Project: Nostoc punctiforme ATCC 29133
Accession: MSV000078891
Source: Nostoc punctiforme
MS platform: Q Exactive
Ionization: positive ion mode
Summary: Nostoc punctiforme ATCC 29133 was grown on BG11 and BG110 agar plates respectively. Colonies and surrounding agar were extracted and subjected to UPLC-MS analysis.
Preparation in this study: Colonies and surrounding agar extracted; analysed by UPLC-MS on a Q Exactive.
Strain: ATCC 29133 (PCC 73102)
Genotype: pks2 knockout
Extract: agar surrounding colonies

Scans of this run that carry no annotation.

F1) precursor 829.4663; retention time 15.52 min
829.4668 (100%)
773.4023 (9%)
595.3056 (9%)
435.2323 (15%)
434.2255 (15%)
419.2349 (9%)
418.2288 (51%)
417.2224 (83%)
142.0594 (15%)
111.0415 (9%)

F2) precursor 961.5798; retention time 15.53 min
961.5807 (100%)
793.4938 (1%)
702.6355 (4%)
684.3594 (3%)
683.3589 (13%)
682.3504 (2%)
681.3375 (10%)
283.0172 (1%)
243.0136 (2%)
92.0396 (2%)

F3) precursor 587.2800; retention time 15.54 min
439.1970 (1%)
438.1948 (27%)
437.1914 (100%)
311.2561 (1%)
269.8650 (1%)
174.0811 (5%)
173.0777 (91%)
133.0852 (2%)
107.9667 (2%)
89.0599 (2%)

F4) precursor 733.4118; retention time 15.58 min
563.5012 (16%)
549.4833 (3%)
437.1899 (3%)
267.1577 (3%)
260.1714 (17%)
259.1680 (100%)
203.1055 (2%)
109.1013 (2%)
107.9671 (2%)
86.0603 (8%)

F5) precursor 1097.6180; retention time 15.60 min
1097.6185 (100%)
1095.6213 (1%)
935.5634 (1%)
844.4040 (1%)
843.3995 (4%)
820.3987 (4%)
819.3940 (12%)
495.2922 (1%)
429.8135 (1%)
323.8208 (1%)

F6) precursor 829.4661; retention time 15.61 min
829.4667 (100%)
773.4037 (11%)
595.3069 (10%)
435.2322 (16%)
434.2248 (12%)
418.2287 (42%)
417.2225 (74%)
157.0462 (7%)
142.0594 (11%)
111.0416 (10%)

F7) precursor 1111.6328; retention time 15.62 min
1111.6337 (100%)
1109.6221 (1%)
858.4203 (2%)
857.4105 (5%)
834.4142 (5%)
833.4098 (14%)
774.5193 (1%)
773.5074 (1%)
623.0865 (1%)

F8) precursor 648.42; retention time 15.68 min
508.4069 (5%)
507.4034 (15%)
494.3889 (5%)
493.3867 (12%)
285.1064 (6%)
185.0763 (4%)
184.0726 (100%)
173.1167 (3%)
109.1012 (5%)
107.9667 (3%)

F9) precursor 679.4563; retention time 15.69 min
679.4578 (100%)
507.4016 (2%)
377.3177 (2%)
288.9207 (2%)
285.1065 (8%)
269.8645 (2%)
184.0726 (35%)
115.0864 (3%)
107.9665 (9%)
85.1011 (1%)

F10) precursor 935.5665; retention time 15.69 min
935.5648 (100%)
933.5510 (18%)
681.3414 (7%)
674.6047 (2%)
658.3466 (3%)
657.3396 (13%)
656.3293 (2%)
655.3301 (6%)
285.1069 (2%)
107.9667 (2%)

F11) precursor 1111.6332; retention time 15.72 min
1111.6340 (100%)
1109.6399 (1%)
858.4150 (2%)
857.4084 (4%)
834.4130 (4%)
833.4089 (13%)
773.5145 (1%)

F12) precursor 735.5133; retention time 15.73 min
564.5047 (38%)
563.5008 (100%)
251.2363 (9%)
239.2357 (8%)
109.1010 (6%)
97.1012 (6%)
95.0856 (13%)
83.0858 (9%)
81.0701 (7%)
71.0860 (7%)

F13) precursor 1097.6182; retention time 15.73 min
1097.6187 (100%)
935.5646 (2%)
844.3980 (2%)
843.4005 (4%)
820.3994 (5%)
819.3929 (11%)
773.5264 (1%)
689.7525 (1%)
356.1101 (1%)
179.8338 (1%)

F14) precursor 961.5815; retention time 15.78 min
961.5818 (100%)
807.5063 (1%)
799.5272 (1%)
793.4979 (3%)
702.6371 (4%)
684.3599 (5%)
683.3585 (14%)
682.3480 (3%)
681.3421 (11%)
198.9737 (1%)

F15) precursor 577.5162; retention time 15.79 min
577.5151 (83%)
339.1522 (50%)
111.1168 (63%)
109.1011 (62%)
97.1012 (100%)
95.0857 (90%)
83.0858 (78%)
81.0701 (61%)
73.0288 (68%)
71.0860 (44%)

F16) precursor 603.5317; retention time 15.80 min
603.5335 (100%)
265.2518 (54%)
135.1163 (44%)
109.1010 (64%)
107.9667 (50%)
97.1013 (48%)
95.0856 (76%)
83.0858 (44%)
81.0702 (66%)
69.0704 (52%)

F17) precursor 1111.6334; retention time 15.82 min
1111.6338 (100%)
1109.6215 (1%)
858.4091 (2%)
857.4091 (5%)
834.4128 (5%)
833.4098 (13%)
773.5120 (2%)

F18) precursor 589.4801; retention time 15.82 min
589.4789 (41%)
571.4695 (38%)
335.2563 (64%)
311.2567 (100%)
261.2202 (48%)
135.1164 (29%)
109.1012 (28%)
107.9667 (36%)
95.0856 (40%)
81.0702 (44%)

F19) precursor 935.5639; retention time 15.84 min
935.5659 (100%)
933.5532 (19%)
742.4898 (2%)
682.3494 (3%)
681.3401 (9%)
674.6088 (2%)
658.3466 (3%)
657.3407 (16%)
655.3259 (6%)
107.9670 (2%)

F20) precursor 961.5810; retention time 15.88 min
961.5817 (100%)
800.5438 (1%)
799.5303 (2%)
793.4918 (2%)
702.6377 (4%)
684.3621 (6%)
683.3575 (15%)
682.3446 (5%)
681.3428 (11%)
232.7470 (1%)

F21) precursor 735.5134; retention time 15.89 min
564.5045 (42%)
563.5012 (100%)
325.2721 (7%)
251.2364 (8%)
239.2362 (8%)
109.1011 (9%)
97.1014 (7%)
95.0857 (14%)
83.0859 (10%)
81.0702 (10%)

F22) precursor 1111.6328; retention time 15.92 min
1111.6342 (100%)
1109.6112 (1%)
858.4130 (2%)
857.4137 (5%)
834.4146 (6%)
833.4106 (13%)
773.5148 (2%)
523.1613 (1%)

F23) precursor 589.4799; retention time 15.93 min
589.4808 (38%)
571.4689 (32%)
335.2563 (57%)
311.2564 (100%)
261.2202 (43%)
135.1164 (26%)
109.1012 (32%)
107.9668 (35%)
95.0857 (40%)
81.0703 (28%)

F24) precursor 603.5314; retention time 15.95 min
603.5335 (100%)
379.2802 (49%)
265.2527 (36%)
109.1011 (44%)
107.9669 (36%)
97.1014 (42%)
95.0858 (68%)
83.0859 (53%)
81.0703 (63%)
69.0704 (54%)

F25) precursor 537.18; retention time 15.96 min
407.1272 (17%)
406.1237 (69%)
300.0603 (7%)
299.0604 (20%)
229.0456 (12%)
185.0762 (7%)
184.0727 (100%)
167.0547 (7%)
107.9666 (14%)
104.1070 (36%)

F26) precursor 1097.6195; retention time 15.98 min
1097.6178 (100%)
1095.6014 (1%)
935.5707 (2%)
843.3942 (4%)
820.3947 (5%)
819.3961 (12%)
755.9432 (1%)
377.2186 (1%)
335.0572 (1%)
92.0467 (1%)

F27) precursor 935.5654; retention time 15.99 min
935.5659 (100%)
933.5544 (21%)
773.5120 (2%)
681.3453 (7%)
674.6067 (2%)
658.3478 (3%)
657.3403 (13%)
655.3255 (5%)
487.4860 (2%)
107.9669 (2%)

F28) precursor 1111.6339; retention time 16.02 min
1111.6342 (100%)
1109.6176 (1%)
858.4107 (2%)
857.4125 (5%)
834.4130 (5%)
833.4102 (13%)
831.3956 (1%)
773.5190 (1%)
92.0390 (1%)

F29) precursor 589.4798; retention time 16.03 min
589.4788 (35%)
571.4695 (35%)
335.2567 (59%)
311.2566 (100%)
261.2203 (46%)
121.1011 (27%)
109.1012 (37%)
107.9668 (36%)
95.0858 (37%)
81.0702 (37%)

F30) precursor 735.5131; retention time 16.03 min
564.5045 (43%)
563.5010 (100%)
251.2364 (8%)
239.2357 (9%)
109.1012 (9%)
97.1013 (6%)
95.0857 (12%)
83.0858 (10%)
81.0703 (10%)
71.0860 (7%)

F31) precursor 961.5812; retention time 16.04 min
961.5815 (100%)
799.5334 (1%)
793.4926 (4%)
702.6301 (4%)
684.3599 (5%)
683.3575 (14%)
682.3495 (4%)
681.3440 (11%)
283.0178 (1%)
198.9732 (1%)

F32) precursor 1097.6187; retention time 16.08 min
1097.6187 (100%)
1095.5886 (1%)
935.5638 (2%)
844.3978 (1%)
843.3941 (4%)
820.4044 (5%)
819.3969 (12%)
773.5033 (1%)
704.4084 (1%)
92.0472 (1%)

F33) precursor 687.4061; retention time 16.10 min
275.1630 (23%)
260.1719 (14%)
259.1680 (72%)
248.1716 (17%)
247.1683 (100%)
237.1102 (6%)
219.1006 (18%)
204.1091 (6%)
203.1059 (53%)
107.9668 (7%)

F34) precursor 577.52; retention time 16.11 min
577.5158 (54%)
379.3922 (40%)
111.1167 (62%)
109.1011 (54%)
97.1013 (100%)
95.0857 (81%)
83.0858 (74%)
81.0702 (61%)
69.0704 (39%)
57.0705 (41%)

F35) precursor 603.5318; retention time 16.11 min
603.5338 (100%)
379.2808 (42%)
265.2525 (49%)
121.1011 (46%)
109.1011 (60%)
97.1014 (64%)
95.0857 (91%)
83.0858 (57%)
81.0702 (76%)
69.0704 (76%)

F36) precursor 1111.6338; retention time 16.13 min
1111.6343 (100%)
858.4210 (2%)
857.4117 (6%)
834.4120 (5%)
833.4107 (14%)
773.5150 (2%)

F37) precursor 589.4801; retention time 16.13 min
589.4816 (37%)
571.4695 (33%)
335.2565 (53%)
311.2567 (100%)
261.2202 (47%)
121.1009 (24%)
109.1011 (36%)
107.9668 (31%)
95.0856 (39%)
81.0702 (36%)

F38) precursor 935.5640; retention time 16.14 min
935.5656 (100%)
933.5466 (19%)
756.0085 (2%)
709.3893 (3%)
682.3460 (3%)
681.3481 (8%)
658.3457 (3%)
657.3433 (16%)
655.3293 (5%)
107.9666 (2%)

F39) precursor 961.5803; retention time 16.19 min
961.5813 (100%)
799.5270 (3%)
793.4913 (1%)
702.6367 (3%)
684.3628 (4%)
683.3568 (13%)
682.3433 (5%)
681.3441 (10%)
283.0173 (1%)
198.9729 (1%)

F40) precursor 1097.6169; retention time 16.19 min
1097.6187 (100%)
1095.5936 (1%)
961.6136 (1%)
935.5529 (1%)
844.3986 (2%)
843.3924 (5%)
820.4041 (4%)
819.3963 (12%)
773.5175 (1%)
107.9669 (1%)

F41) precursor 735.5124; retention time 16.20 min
564.5048 (49%)
563.5010 (100%)
251.2359 (8%)
239.2358 (11%)
109.1010 (10%)
97.1013 (7%)
95.0857 (14%)
83.0859 (9%)
81.0703 (9%)
69.0703 (7%)

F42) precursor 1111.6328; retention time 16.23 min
1111.6340 (100%)
858.4188 (2%)
857.4113 (5%)
834.4138 (4%)
833.4094 (14%)
774.5161 (1%)
773.5135 (2%)

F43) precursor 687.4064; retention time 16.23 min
275.1622 (23%)
260.1714 (21%)
259.1681 (100%)
248.1715 (17%)
247.1683 (100%)
237.1106 (7%)
219.1004 (15%)
204.1095 (8%)
203.1059 (59%)
107.9666 (18%)

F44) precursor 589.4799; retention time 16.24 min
589.4788 (41%)
571.4701 (36%)
335.2569 (54%)
311.2567 (100%)
261.2201 (41%)
121.1010 (26%)
109.1012 (30%)
107.9668 (41%)
95.0857 (43%)
81.0702 (40%)

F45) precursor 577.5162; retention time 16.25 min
577.5167 (32%)
379.3918 (37%)
123.1167 (35%)
111.1168 (57%)
109.1012 (44%)
97.1014 (100%)
95.0858 (62%)
83.0858 (61%)
81.0702 (42%)
69.0705 (32%)

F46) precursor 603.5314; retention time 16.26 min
603.5334 (99%)
379.2802 (53%)
265.2514 (50%)
135.1166 (46%)
109.1011 (70%)
97.1012 (69%)
95.0856 (100%)
83.0857 (74%)
81.0702 (72%)
69.0704 (61%)

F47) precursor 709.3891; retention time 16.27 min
709.3871 (100%)
521.4174 (4%)
418.2262 (16%)
417.2223 (70%)
416.2155 (13%)
316.1631 (5%)
184.0728 (31%)
133.0851 (6%)
107.9667 (12%)
73.0287 (25%)

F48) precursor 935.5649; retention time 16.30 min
935.5657 (100%)
933.5556 (14%)
773.5130 (2%)
683.3569 (2%)
681.3455 (6%)
658.3445 (6%)
657.3414 (15%)
655.3270 (4%)
311.2571 (2%)
92.0471 (2%)

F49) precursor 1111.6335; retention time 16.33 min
1111.6340 (100%)
1109.6158 (1%)
858.4145 (2%)
857.4111 (5%)
834.4158 (5%)
833.4088 (12%)
773.5141 (1%)
92.0456 (1%)

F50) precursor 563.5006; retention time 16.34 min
563.5005 (100%)
425.1909 (44%)
311.2567 (51%)
109.1011 (51%)
97.1012 (46%)
95.0858 (69%)
83.0858 (49%)
81.0702 (69%)
71.0861 (42%)
57.0705 (42%)

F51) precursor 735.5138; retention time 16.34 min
564.5046 (43%)
563.5010 (100%)
251.2358 (8%)
239.2359 (9%)
109.1012 (9%)
97.1013 (8%)
95.0857 (15%)
85.1014 (7%)
83.0857 (10%)
81.0702 (8%)

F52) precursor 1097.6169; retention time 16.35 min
1097.6184 (100%)
935.5660 (2%)
844.4026 (2%)
843.3953 (3%)
820.3993 (5%)
819.3937 (10%)
736.9050 (1%)
509.1523 (1%)
414.7321 (1%)
107.9668 (1%)

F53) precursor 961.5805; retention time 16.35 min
961.5808 (100%)
799.5289 (3%)
793.4917 (3%)
702.6339 (2%)
684.3571 (4%)
683.3582 (13%)
682.3486 (2%)
681.3427 (13%)
623.3264 (2%)
323.1571 (3%)

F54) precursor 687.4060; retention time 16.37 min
451.2365 (9%)
323.1594 (10%)
275.1631 (9%)
260.1717 (16%)
259.1681 (100%)
247.1682 (30%)
204.1089 (7%)
203.1058 (43%)
195.0019 (6%)
107.9670 (15%)

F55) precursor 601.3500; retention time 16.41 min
599.4470 (22%)
324.1611 (19%)
323.1577 (100%)
277.9206 (1%)
260.9305 (2%)
192.9432 (1%)
109.1008 (1%)
107.9668 (6%)
101.0594 (1%)
95.0855 (1%)

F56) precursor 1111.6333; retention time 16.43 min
1111.6338 (100%)
1109.6196 (1%)
858.4079 (2%)
857.4108 (4%)
834.4140 (4%)
833.4097 (15%)
773.5172 (2%)
92.0393 (1%)

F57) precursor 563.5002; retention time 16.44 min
563.5003 (100%)
425.1916 (35%)
311.2568 (39%)
109.1012 (38%)
97.1013 (46%)
95.0857 (67%)
83.0858 (50%)
81.0702 (53%)
71.0860 (40%)
57.0705 (41%)

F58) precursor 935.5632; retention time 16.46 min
935.5652 (100%)
933.5527 (12%)
682.3446 (2%)
681.3414 (9%)
658.3481 (4%)
657.3441 (14%)
656.3259 (1%)
655.3287 (4%)
323.1589 (1%)
198.9732 (2%)

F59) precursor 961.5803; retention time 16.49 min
961.5813 (100%)
799.5256 (2%)
793.4915 (3%)
715.1452 (1%)
702.6326 (5%)
684.3614 (5%)
683.3562 (13%)
682.3445 (3%)
681.3422 (12%)
198.9745 (1%)

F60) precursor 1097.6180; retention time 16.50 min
1097.6179 (100%)
1095.6147 (2%)
935.5623 (2%)
844.4067 (2%)
843.3989 (5%)
820.3980 (5%)
819.3932 (13%)
779.4838 (2%)
339.1522 (1%)
277.9216 (1%)

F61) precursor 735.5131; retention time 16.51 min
564.5043 (45%)
563.5010 (100%)
325.2718 (7%)
251.2351 (8%)
239.2357 (9%)
109.1011 (8%)
95.0857 (13%)
83.0858 (10%)
81.0702 (11%)
57.0706 (7%)

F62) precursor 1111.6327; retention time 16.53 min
1111.6333 (100%)
1109.6152 (1%)
858.4177 (2%)
857.4108 (4%)
834.4133 (5%)
833.4097 (14%)
773.5184 (2%)
92.0462 (1%)

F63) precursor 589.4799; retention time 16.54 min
589.4811 (36%)
571.4695 (31%)
335.2563 (53%)
311.2566 (100%)
261.2200 (41%)
123.1167 (27%)
109.1011 (39%)
107.9668 (34%)
95.0857 (40%)
81.0702 (39%)

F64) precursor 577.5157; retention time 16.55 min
577.5157 (71%)
123.1167 (44%)
111.1168 (60%)
109.1011 (61%)
97.1013 (100%)
95.0857 (98%)
83.0858 (73%)
81.0702 (58%)
73.0289 (61%)
57.0705 (41%)

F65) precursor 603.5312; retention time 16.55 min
603.5328 (100%)
265.2518 (46%)
133.0856 (49%)
109.1012 (64%)
97.1013 (53%)
95.0857 (96%)
89.0600 (74%)
83.0858 (54%)
81.0701 (62%)
69.0703 (56%)

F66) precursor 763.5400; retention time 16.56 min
678.3661 (6%)
592.5361 (42%)
591.5322 (100%)
590.5202 (18%)
589.5173 (21%)
575.5005 (4%)
424.1308 (4%)
361.2303 (6%)
339.1523 (4%)
109.1009 (4%)

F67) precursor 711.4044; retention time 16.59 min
711.4044 (76%)
477.2440 (12%)
435.2305 (7%)
434.2256 (23%)
418.2260 (22%)
417.2227 (100%)
159.0621 (8%)
157.0463 (5%)
142.0596 (20%)
111.0415 (8%)

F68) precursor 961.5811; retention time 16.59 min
961.5820 (100%)
799.5306 (2%)
793.4929 (3%)
702.6371 (4%)
684.3611 (5%)
683.3585 (17%)
682.3444 (4%)
681.3444 (12%)
499.2311 (4%)
198.9739 (3%)

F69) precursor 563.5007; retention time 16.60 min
563.5004 (100%)
311.2571 (41%)
109.1010 (50%)
97.1013 (38%)
95.0857 (85%)
83.0858 (53%)
81.0702 (56%)
71.0860 (42%)
69.0704 (45%)
57.0705 (37%)

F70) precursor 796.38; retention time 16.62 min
712.4080 (40%)
711.4043 (83%)
603.5321 (12%)
553.3250 (12%)
500.2288 (19%)
499.2258 (72%)
434.2257 (11%)
418.2278 (7%)
417.2230 (31%)
195.0022 (100%)

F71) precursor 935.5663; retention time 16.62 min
935.5652 (100%)
933.5525 (12%)
733.3874 (4%)
712.4112 (8%)
711.4042 (19%)
681.3370 (8%)
657.3418 (18%)
655.3292 (4%)
499.2248 (16%)
417.2245 (4%)

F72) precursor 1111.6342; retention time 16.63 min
1111.6345 (100%)
1109.6168 (1%)
858.4055 (2%)
857.4111 (5%)
834.4128 (6%)
833.4116 (14%)
773.5194 (2%)
711.4073 (1%)
523.1560 (1%)
499.2255 (1%)

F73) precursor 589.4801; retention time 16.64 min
589.4859 (34%)
571.4694 (36%)
335.2566 (59%)
311.2567 (100%)
261.2202 (44%)
109.1012 (42%)
107.9668 (32%)
97.1013 (35%)
95.0857 (55%)
81.0702 (44%)

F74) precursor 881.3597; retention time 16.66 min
794.4915 (9%)
733.3878 (11%)
712.4030 (30%)
711.4031 (63%)
553.3251 (16%)
500.2281 (27%)
499.2255 (100%)
434.2263 (10%)
417.2214 (19%)
92.0468 (7%)

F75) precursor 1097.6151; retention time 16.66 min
1097.6187 (100%)
1095.6030 (1%)
935.5770 (1%)
844.3929 (2%)
843.3995 (5%)
820.4031 (4%)
819.3934 (12%)
817.3768 (1%)
779.4804 (1%)
499.2311 (1%)

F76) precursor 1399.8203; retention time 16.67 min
1113.6315 (3%)
1112.6217 (7%)
1111.6418 (11%)
713.4053 (11%)
712.4086 (47%)
711.4053 (100%)
477.2427 (3%)
434.2283 (6%)
418.2252 (4%)
417.2223 (22%)

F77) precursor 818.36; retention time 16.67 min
554.3293 (9%)
553.3277 (15%)
500.2316 (20%)
499.2250 (100%)
481.2148 (3%)
463.2176 (4%)
327.2224 (2%)
216.9825 (4%)
198.9733 (61%)
184.0724 (4%)

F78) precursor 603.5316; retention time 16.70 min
603.5314 (100%)
601.4611 (37%)
265.2513 (37%)
135.1164 (35%)
109.1010 (59%)
97.1013 (57%)
95.0857 (89%)
83.0858 (66%)
81.0702 (66%)
69.0704 (54%)

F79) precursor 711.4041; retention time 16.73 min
711.4047 (78%)
477.2435 (12%)
435.2324 (6%)
434.2252 (23%)
418.2254 (18%)
417.2227 (100%)
159.0620 (8%)
142.0596 (19%)
111.0413 (8%)
92.0463 (7%)

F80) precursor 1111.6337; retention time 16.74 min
1111.6339 (100%)
858.4083 (2%)
857.4089 (5%)
834.4126 (6%)
833.4092 (14%)
773.5132 (2%)

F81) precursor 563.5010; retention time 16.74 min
563.5001 (100%)
109.1012 (48%)
97.1013 (34%)
95.0856 (77%)
85.1015 (30%)
83.0858 (44%)
81.0702 (53%)
71.0861 (43%)
69.0703 (38%)
57.0705 (37%)

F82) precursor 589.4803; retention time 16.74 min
571.4684 (31%)
335.2565 (54%)
311.2567 (100%)
261.2200 (50%)
109.1011 (35%)
107.9668 (36%)
97.1014 (34%)
95.0857 (45%)
83.0858 (32%)
81.0702 (46%)

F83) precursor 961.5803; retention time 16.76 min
961.5812 (100%)
799.5311 (3%)
793.4985 (4%)
702.6340 (3%)
684.3623 (5%)
683.3578 (13%)
682.3499 (5%)
681.3424 (13%)
198.9738 (3%)
107.9672 (1%)

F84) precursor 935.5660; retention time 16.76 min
935.5654 (100%)
933.5498 (8%)
773.5109 (3%)
682.3427 (2%)
681.3419 (6%)
658.3534 (5%)
657.3427 (16%)
655.3281 (4%)
311.2570 (2%)
92.0388 (2%)

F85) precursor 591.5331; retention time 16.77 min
311.2566 (57%)
123.1166 (44%)
111.1167 (64%)
109.1011 (56%)
107.9668 (49%)
97.1013 (100%)
95.0858 (79%)
83.0858 (73%)
81.0702 (62%)
69.0703 (45%)

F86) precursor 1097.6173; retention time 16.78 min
1097.6179 (100%)
936.5737 (1%)
935.5671 (3%)
844.3987 (1%)
843.3762 (3%)
820.3954 (5%)
819.3951 (14%)
773.5144 (1%)
198.9746 (1%)
92.0397 (2%)

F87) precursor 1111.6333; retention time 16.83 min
1111.6340 (100%)
1109.6196 (1%)
858.4133 (2%)
857.4106 (5%)
834.4134 (6%)
833.4098 (14%)
779.4747 (1%)
773.5168 (1%)
523.1642 (1%)

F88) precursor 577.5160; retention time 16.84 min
577.5170 (89%)
123.1168 (42%)
109.1012 (61%)
97.1013 (70%)
95.0857 (100%)
83.0858 (71%)
81.0702 (63%)
73.0288 (68%)
71.0860 (44%)
57.0705 (38%)

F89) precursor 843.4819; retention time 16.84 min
843.4829 (67%)
788.4251 (2%)
787.4200 (4%)
449.2488 (6%)
419.2342 (4%)
418.2282 (36%)
417.2227 (100%)
92.0460 (2%)

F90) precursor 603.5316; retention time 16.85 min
603.5349 (59%)
601.4615 (38%)
135.1165 (34%)
111.1167 (46%)
109.1012 (64%)
97.1013 (80%)
95.0857 (100%)
83.0858 (67%)
81.0702 (62%)
69.0704 (50%)

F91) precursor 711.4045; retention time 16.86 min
711.4025 (77%)
709.4626 (9%)
627.4764 (29%)
477.2418 (12%)
434.2242 (25%)
418.2264 (28%)
417.2229 (100%)
142.0595 (18%)
107.9668 (10%)
92.0460 (12%)

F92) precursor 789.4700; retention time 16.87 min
618.5518 (11%)
617.5494 (26%)
447.2350 (10%)
277.9207 (12%)
260.1715 (14%)
259.1681 (100%)
195.0017 (12%)
184.0723 (6%)
107.9668 (13%)
95.0855 (6%)

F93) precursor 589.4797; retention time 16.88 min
571.4684 (30%)
335.2563 (57%)
311.2568 (100%)
261.2201 (48%)
135.1164 (31%)
109.1012 (36%)
107.9668 (40%)
97.1013 (33%)
95.0857 (47%)
81.0701 (43%)

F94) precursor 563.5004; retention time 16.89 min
563.5002 (100%)
109.1011 (45%)
97.1013 (39%)
95.0857 (70%)
85.1015 (32%)
83.0858 (58%)
81.0702 (47%)
71.0860 (39%)
69.0703 (45%)
57.0705 (41%)

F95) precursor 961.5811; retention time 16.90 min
961.5821 (100%)
799.5382 (2%)
793.4917 (4%)
702.6379 (4%)
684.3614 (4%)
683.3582 (13%)
682.3404 (4%)
681.3408 (12%)
198.9742 (3%)
92.0473 (1%)

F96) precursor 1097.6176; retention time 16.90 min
1097.6183 (100%)
1095.5693 (1%)
935.5642 (2%)
844.3891 (1%)
843.3724 (3%)
820.3955 (5%)
819.3949 (13%)
773.5089 (1%)
198.9740 (1%)
92.0393 (1%)

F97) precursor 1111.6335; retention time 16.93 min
1111.6339 (100%)
1109.6305 (1%)
858.4160 (2%)
857.4077 (4%)
834.4149 (5%)
833.4090 (13%)
773.5182 (2%)
523.1628 (1%)

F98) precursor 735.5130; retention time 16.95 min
564.5038 (40%)
563.5009 (100%)
325.2724 (7%)
251.2358 (7%)
239.2354 (8%)
109.1010 (8%)
97.1012 (7%)
95.0856 (13%)
83.0858 (11%)
81.0702 (9%)

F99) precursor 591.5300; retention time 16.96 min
335.2563 (46%)
311.2563 (73%)
123.1166 (45%)
111.1167 (56%)
109.1011 (74%)
107.9667 (61%)
97.1012 (100%)
95.0857 (94%)
83.0858 (71%)
81.0702 (68%)

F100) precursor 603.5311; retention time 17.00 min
603.5370 (30%)
407.4226 (28%)
123.1166 (38%)
111.1167 (57%)
109.1011 (74%)
97.1013 (100%)
95.0856 (94%)
83.0858 (66%)
81.0701 (56%)
69.0703 (32%)

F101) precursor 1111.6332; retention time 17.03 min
1111.6334 (100%)
1109.6553 (2%)
858.4124 (2%)
857.4091 (5%)
834.4121 (6%)
833.4099 (14%)
831.3943 (1%)
773.5193 (2%)

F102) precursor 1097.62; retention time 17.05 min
1097.6185 (100%)
1095.6168 (1%)
935.5674 (2%)
845.3980 (1%)
844.4030 (2%)
843.3946 (4%)
820.4006 (4%)
819.5308 (1%)
819.3931 (12%)
817.3857 (1%)

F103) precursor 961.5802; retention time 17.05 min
961.5812 (100%)
800.5266 (1%)
799.5350 (1%)
793.4917 (4%)
702.6322 (2%)
684.3588 (6%)
683.3579 (16%)
682.3422 (4%)
681.3405 (12%)
198.9741 (3%)

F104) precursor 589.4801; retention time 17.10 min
571.4698 (31%)
335.2565 (55%)
311.2566 (100%)
269.8652 (29%)
261.2201 (45%)
109.1011 (32%)
107.9668 (38%)
97.1013 (26%)
95.0857 (46%)
81.0702 (38%)

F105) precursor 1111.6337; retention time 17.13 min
1111.6337 (100%)
1109.6243 (1%)
858.4095 (2%)
857.4101 (5%)
834.4124 (6%)
833.4101 (13%)
774.5220 (1%)
773.5151 (2%)

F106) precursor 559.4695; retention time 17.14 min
541.4592 (50%)
205.1941 (97%)
177.1629 (100%)
163.1473 (67%)
149.1319 (46%)
137.1319 (47%)
129.0543 (77%)
123.1165 (48%)
109.1012 (69%)
95.0857 (70%)

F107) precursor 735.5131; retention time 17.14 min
564.5041 (44%)
563.5008 (100%)
251.2357 (7%)
239.2358 (9%)
109.1011 (9%)
95.0856 (13%)
83.0858 (9%)
81.0701 (11%)
71.0860 (8%)
57.0705 (7%)

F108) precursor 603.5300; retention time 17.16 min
407.4225 (30%)
405.4070 (35%)
125.1323 (30%)
123.1166 (38%)
111.1167 (61%)
109.1011 (69%)
97.1013 (91%)
95.0857 (100%)
83.0858 (59%)
81.0702 (48%)

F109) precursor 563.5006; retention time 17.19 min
563.5007 (100%)
109.1012 (47%)
97.1013 (47%)
95.0857 (83%)
85.1014 (35%)
83.0858 (50%)
81.0702 (60%)
71.0861 (41%)
69.0704 (47%)
57.0705 (48%)

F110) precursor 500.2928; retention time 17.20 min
500.2933 (100%)
269.8659 (1%)
257.1165 (1%)
133.0853 (1%)
107.9666 (2%)
89.0599 (1%)

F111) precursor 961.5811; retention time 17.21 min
961.5813 (100%)
819.5145 (2%)
799.5319 (2%)
793.4954 (6%)
702.6348 (2%)
684.3604 (6%)
683.3566 (14%)
682.3497 (4%)
681.3434 (13%)
198.9735 (4%)

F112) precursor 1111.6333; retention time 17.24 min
1111.6331 (100%)
1109.6228 (1%)
858.4112 (2%)
857.4095 (5%)
834.4149 (5%)
833.4099 (12%)
774.5144 (1%)
773.5137 (1%)

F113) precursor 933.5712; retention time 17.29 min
933.5701 (100%)
657.3411 (1%)
655.3193 (1%)
311.2571 (2%)
198.9730 (1%)

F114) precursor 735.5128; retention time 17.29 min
564.5043 (43%)
563.5009 (100%)
325.2722 (7%)
251.2362 (8%)
239.2358 (9%)
109.1011 (10%)
97.1014 (8%)
95.0857 (14%)
83.0857 (9%)
81.0702 (9%)

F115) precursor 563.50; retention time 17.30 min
563.5007 (100%)
109.1012 (50%)
97.1013 (40%)
95.0857 (75%)
85.1013 (31%)
83.0857 (55%)
81.0701 (61%)
71.0860 (44%)
69.0703 (45%)
57.0705 (42%)

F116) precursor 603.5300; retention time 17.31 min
423.4178 (28%)
407.4230 (31%)
125.1322 (29%)
123.1165 (36%)
111.1167 (60%)
109.1011 (72%)
97.1012 (87%)
95.0857 (100%)
83.0858 (56%)
81.0702 (48%)

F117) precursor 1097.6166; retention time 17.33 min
1097.6168 (100%)
1095.5984 (9%)
936.5685 (1%)
935.5664 (2%)
844.4001 (2%)
843.3951 (4%)
820.3981 (4%)
819.5292 (1%)
819.3928 (11%)
817.3832 (2%)

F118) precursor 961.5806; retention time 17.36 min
961.5811 (100%)
799.5266 (3%)
793.4971 (6%)
684.3636 (5%)
683.3575 (14%)
682.3450 (5%)
681.3436 (12%)
627.4769 (1%)
355.0789 (1%)
198.9730 (4%)
